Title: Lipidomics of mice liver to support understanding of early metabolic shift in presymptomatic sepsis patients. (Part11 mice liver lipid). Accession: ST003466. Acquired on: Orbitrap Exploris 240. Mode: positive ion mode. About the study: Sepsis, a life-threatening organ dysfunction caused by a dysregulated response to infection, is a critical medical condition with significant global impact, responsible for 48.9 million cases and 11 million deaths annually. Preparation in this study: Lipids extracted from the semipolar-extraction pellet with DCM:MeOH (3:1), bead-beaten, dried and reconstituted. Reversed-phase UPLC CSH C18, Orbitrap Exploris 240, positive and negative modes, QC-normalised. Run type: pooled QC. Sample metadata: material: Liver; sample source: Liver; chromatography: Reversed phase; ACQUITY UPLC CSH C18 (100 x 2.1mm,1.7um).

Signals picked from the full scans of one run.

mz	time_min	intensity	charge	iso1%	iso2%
575.105	1.99	1.9e7	1	48	39
224.063	1.99	6.8e6	-	-	-
554.176	2.00	1.5e9	1	50	34
371.101	2.00	1.1e9	1	33	18
537.149	2.00	3.2e8	1	46	31
519.139	2.00	1.2e8	1	46	33
355.070	2.00	9.6e7	1	28	17
223.064	2.00	6.1e7	-	-	-
445.120	2.00	2.0e7	1	43	25
297.082	2.00	1.8e7	1	25	14
299.062	2.00	1.4e7	-	-	-
227.022	2.00	6.4e6	-	-	-
568.191	2.00	5.3e6	1	60	-
582.207	2.01	1.2e8	1	50	35
202.078	2.01	6.1e7	1	16	-
596.223	2.01	2.1e7	1	60	40
225.043	2.01	1.5e7	-	-	-
375.095	2.01	1.5e7	1	20	-
482.324	2.01	1.3e7	1	31	-
315.093	2.01	1.3e7	1	21	-
203.086	2.01	1.0e7	-	-	-
281.052	2.01	9.6e6	1	22	-
285.009	2.01	9.0e6	-	-	-
225.061	2.01	6.4e6	-	-	-
561.130	2.02	8.6e6	-	-	-
686.574	2.16	9.7e6	1	43	11
691.529	2.16	8.7e6	1	39	11
371.101	2.23	1.1e8	1	32	18
355.070	2.23	1.5e7	1	28	16
476.217	2.23	6.5e6	1	35	19
440.410	2.25	4.9e7	1	30	5
540.124	2.27	7.7e6	1	50	29
523.097	2.27	5.5e6	1	47	31
519.139	2.35	6.6e6	1	46	30
429.089	2.41	1.6e7	1	38	24
447.099	2.41	7.8e6	1	38	21
582.207	2.42	1.1e7	1	50	35
447.099	2.59	6.7e6	1	39	24
469.081	2.59	6.1e6	1	38	25
649.124	2.90	2.1e7	1	64	51
285.010	2.90	7.5e6	-	-	-
355.070	2.91	4.7e7	1	31	19
670.242	2.91	1.9e7	1	54	49
660.223	2.91	1.1e7	1	34	-
241.074	2.91	9.1e6	-	-	-
429.089	2.91	7.9e6	-	-	-
628.195	2.92	2.8e9	1	61	43
371.101	2.92	2.6e8	1	31	18
223.064	2.92	1.8e8	-	-	-
611.168	2.92	1.2e8	1	63	43
445.120	2.92	8.2e7	1	43	26
593.158	2.92	7.0e7	1	60	38
202.078	2.92	5.9e7	1	13	-
224.062	2.92	2.6e7	1	11	-
633.150	2.92	1.9e7	-	-	-
225.060	2.92	1.7e7	-	-	-
225.043	2.92	1.5e7	-	-	-
203.086	2.92	1.4e7	-	-	-
299.062	2.92	1.4e7	1	18	-
635.149	2.92	8.8e6	1	51	-
389.112	2.93	2.0e7	1	29	15
634.151	2.93	1.3e7	-	-	-
684.257	2.93	9.8e6	1	57	28
297.083	2.93	6.0e6	-	-	-
655.207	2.93	5.5e6	-	-	-
656.226	2.94	1.7e8	1	52	36
614.142	3.03	8.2e6	1	49	40
381.298	3.14	1.3e7	1	24	3
742.637	3.14	9.4e6	1	44	12
747.592	3.14	6.4e6	1	47	11
614.142	3.20	3.3e7	1	55	41
593.158	3.21	5.8e6	1	57	39
445.120	3.22	2.0e8	1	41	24
550.236	3.22	1.4e7	1	50	26
202.078	3.22	7.0e6	1	9	-
522.204	3.23	1.9e8	1	46	28
429.089	3.23	1.0e7	1	43	21
505.178	3.23	6.6e6	1	38	30
447.099	3.25	9.7e6	1	39	27
554.176	3.26	5.1e7	1	50	33
519.139	3.26	3.0e7	1	50	30
503.108	3.26	1.1e7	1	42	25
582.208	3.26	7.3e6	1	49	32
559.131	3.26	6.0e6	1	46	35
468.441	3.27	2.8e7	1	32	6
524.130	3.27	8.5e6	1	46	31
656.226	3.28	9.7e6	-	-	-
611.168	3.28	7.5e6	-	-	-
521.118	3.28	7.2e6	1	45	31
568.192	3.28	5.9e6	1	53	35
371.316	3.32	8.3e6	1	25	3
371.101	3.43	5.1e7	1	31	17
478.178	3.43	4.8e7	1	42	25
297.082	3.43	8.5e6	-	-	-
656.226	3.44	1.3e7	1	56	28
593.158	3.44	8.2e6	1	55	32
431.068	3.44	7.2e6	1	34	25
538.145	3.45	1.8e7	1	47	31
630.173	3.45	7.0e6	1	56	46
521.118	3.45	6.8e6	1	49	30
538.144	3.57	2.3e8	1	49	32
521.118	3.57	1.6e8	1	48	32
566.176	3.57	2.3e7	1	49	31
299.062	3.57	7.0e6	-	-	-
371.101	3.61	1.0e7	1	30	18
478.178	3.61	6.4e6	1	43	28
745.262	3.72	1.4e7	-	-	-
203.086	3.72	1.4e7	-	-	-
729.225	3.72	5.7e6	-	-	-
702.213	3.73	3.8e9	1	65	51
445.120	3.73	6.7e7	1	38	27
667.177	3.73	6.1e7	-	-	-
202.078	3.73	5.9e7	1	13	-
371.101	3.73	5.5e7	1	32	24
668.177	3.73	4.9e7	1	59	28
223.064	3.73	3.6e7	-	-	-
429.089	3.73	2.5e7	1	39	22
703.149	3.73	1.5e7	-	-	-
299.062	3.73	1.4e7	1	27	-
359.028	3.73	1.2e7	1	32	-
704.147	3.73	1.1e7	-	-	-
225.043	3.73	8.9e6	-	-	-
285.010	3.73	6.9e6	-	-	-
685.187	3.75	4.2e7	1	58	55
758.276	3.75	3.3e7	1	76	53
355.070	3.75	2.6e7	1	30	21
315.093	3.75	2.2e7	1	24	9
297.082	3.75	1.6e7	-	-	-
463.131	3.75	1.1e7	1	39	27
746.259	3.75	1.1e7	1	41	22
519.139	3.75	6.2e6	-	-	-
224.063	3.75	5.6e6	-	-	-
707.169	3.76	2.1e7	1	72	55
744.261	3.76	2.1e7	-	-	-
762.273	3.76	5.9e6	-	-	-
730.245	3.77	1.1e8	1	66	50
593.158	3.77	3.8e7	1	59	39
723.142	3.77	1.9e7	1	71	63
628.194	3.78	2.2e7	1	62	40
521.118	3.79	6.2e6	-	-	-
656.226	3.79	6.1e6	1	67	41
633.151	3.79	5.5e6	-	-	-
688.161	3.94	3.0e7	1	62	47
822.147	4.02	6.2e6	1	75	66
732.222	4.03	8.9e6	1	63	50
667.176	4.11	4.3e7	1	64	48
595.137	4.11	1.1e7	1	61	41
730.245	4.11	1.0e7	-	-	-
596.223	4.15	5.3e8	1	55	37
519.139	4.15	7.1e7	1	45	32
624.254	4.15	1.9e7	1	48	36
202.078	4.15	8.1e6	1	12	-
642.210	4.19	7.7e6	1	58	42
730.245	4.25	6.3e6	1	62	49
762.180	4.35	1.2e8	1	69	58
790.212	4.36	1.7e7	1	71	59
822.147	4.36	6.7e6	1	69	61
783.110	4.39	6.0e6	1	65	64
667.177	4.41	6.5e6	1	66	45
552.197	4.44	1.1e8	1	52	34
371.101	4.44	1.9e7	1	33	20
445.120	4.44	8.0e6	1	38	24
612.163	4.55	3.7e8	1	58	44
595.137	4.55	1.8e7	1	55	39
640.195	4.55	8.8e6	1	58	47
552.197	4.70	3.1e7	1	52	34
799.160	4.72	1.3e7	1	53	-
781.186	4.73	1.4e7	-	-	-
783.185	4.73	1.2e7	-	-	-
359.028	4.73	1.0e7	1	28	-
429.089	4.73	7.2e6	1	40	-
790.247	4.73	5.7e6	1	69	74
776.232	4.74	3.7e9	1	73	60
804.263	4.74	1.2e8	1	80	67
202.078	4.74	6.0e7	1	9	-
741.195	4.74	5.3e7	-	-	-
818.279	4.74	2.7e7	1	57	-
371.101	4.74	2.5e7	1	29	18
355.070	4.74	1.7e7	1	32	15
445.120	4.74	1.5e7	1	47	31
798.162	4.74	1.3e7	-	-	-
203.086	4.74	1.2e7	-	-	-
223.064	4.74	7.7e6	-	-	-
389.112	4.74	7.4e6	-	-	-
821.280	4.74	6.7e6	1	70	-
519.139	4.74	5.9e6	1	52	-
832.295	4.75	4.5e7	1	81	73
742.196	4.75	4.2e7	1	74	33
299.062	4.75	1.6e7	1	18	25
803.246	4.75	7.7e6	-	-	-
503.107	4.75	6.5e6	1	38	-
777.158	4.76	1.3e7	-	-	-
778.155	4.76	1.1e7	-	-	-
225.043	4.76	7.2e6	-	-	-
285.009	4.76	6.4e6	-	-	-
784.185	4.76	6.0e6	1	58	-
268.978	4.76	5.9e6	-	-	-
797.161	4.77	1.8e7	-	-	-
820.280	4.77	1.2e7	-	-	-
782.186	4.77	1.2e7	-	-	-
